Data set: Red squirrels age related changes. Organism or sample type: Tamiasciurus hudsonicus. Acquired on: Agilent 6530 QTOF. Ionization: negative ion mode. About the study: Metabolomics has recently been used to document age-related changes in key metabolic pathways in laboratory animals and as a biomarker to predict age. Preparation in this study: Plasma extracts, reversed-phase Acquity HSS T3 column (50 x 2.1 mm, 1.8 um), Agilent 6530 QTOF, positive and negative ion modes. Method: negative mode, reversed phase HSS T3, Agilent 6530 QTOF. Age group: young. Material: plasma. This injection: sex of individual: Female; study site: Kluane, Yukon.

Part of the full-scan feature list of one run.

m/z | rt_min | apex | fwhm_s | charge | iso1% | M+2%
511.255 | 12.71 | 9.3e3 | 4 | 1 | 27 | -
399.194 | 12.71 | 2.3e3 | 5 | 1 | 33 | 35
409.223 | 12.71 | 2.2e3 | 5 | - | - | -
527.250 | 12.76 | 5.7e3 | 5 | 1 | 28 | 16
329.104 | 12.77 | 2.2e3 | 8 | - | - | -
575.211 | 12.78 | 2.1e3 | 5 | 1 | 29 | -
545.261 | 12.78 | 2.0e3 | 5 | - | - | -
359.172 | 12.78 | 3.2e3 | 5 | 1 | 19 | -
297.115 | 12.80 | 1.7e3 | 5 | 1 | 24 | -
333.090 | 12.81 | 2.5e3 | 5 | 1 | 30 | 46
473.276 | 12.82 | 2.8e3 | 5 | 1 | 27 | -
525.233 | 12.91 | 1.8e3 | 8 | - | - | -
523.219 | 12.92 | 3.9e3 | 7 | 1 | 34 | -
359.171 | 12.93 | 2.7e3 | 6 | 1 | 22 | -
509.239 | 12.93 | 6.2e3 | 6 | 1 | 28 | -
157.086 | 12.93 | 4.3e3 | 6 | 1 | 12 | -
401.146 | 12.93 | 1.6e3 | 5 | 1 | 26 | -
201.114 | 12.98 | 3.0e3 | 7 | 1 | 15 | -
171.101 | 12.98 | 1.7e3 | 6 | - | - | -
173.118 | 12.99 | 5.7e3 | 5 | 1 | 12 | -
273.170 | 13.01 | 2.0e3 | 5 | - | - | -
441.162 | 13.07 | 1.7e3 | 9 | 1 | 30 | 27
423.203 | 13.08 | 3.7e3 | 5 | 1 | 30 | -
413.175 | 13.08 | 2.9e3 | 5 | 1 | 29 | 48
441.159 | 13.09 | 2.1e3 | 12 | - | - | -
579.242 | 13.12 | 2.8e3 | 5 | 1 | 30 | -
507.224 | 13.13 | 1.2e4 | 5 | 1 | 31 | -
409.133 | 13.16 | 5.2e3 | 12 | 1 | 26 | 14
331.151 | 13.16 | 2.8e3 | 5 | - | - | -
223.095 | 13.16 | 2.4e3 | 5 | - | - | -
445.208 | 13.17 | 5.6e3 | 5 | 1 | 24 | 9
530.280 | 13.18 | 4.6e3 | 7 | 1 | 33 | 14
453.175 | 13.18 | 2.3e3 | 5 | 1 | 23 | -
175.022 | 13.18 | 1.8e3 | 18 | - | - | -
327.144 | 13.20 | 1.7e3 | 6 | - | - | -
605.221 | 13.20 | 1.7e3 | 5 | 1 | 30 | -
725.266 | 13.23 | 2.8e3 | 6 | 1 | 36 | 16
267.160 | 13.25 | 1.9e3 | 5 | - | - | -
200.129 | 13.27 | 1.1e4 | 5 | - | - | -
113.096 | 13.27 | 1.8e3 | 6 | - | - | -
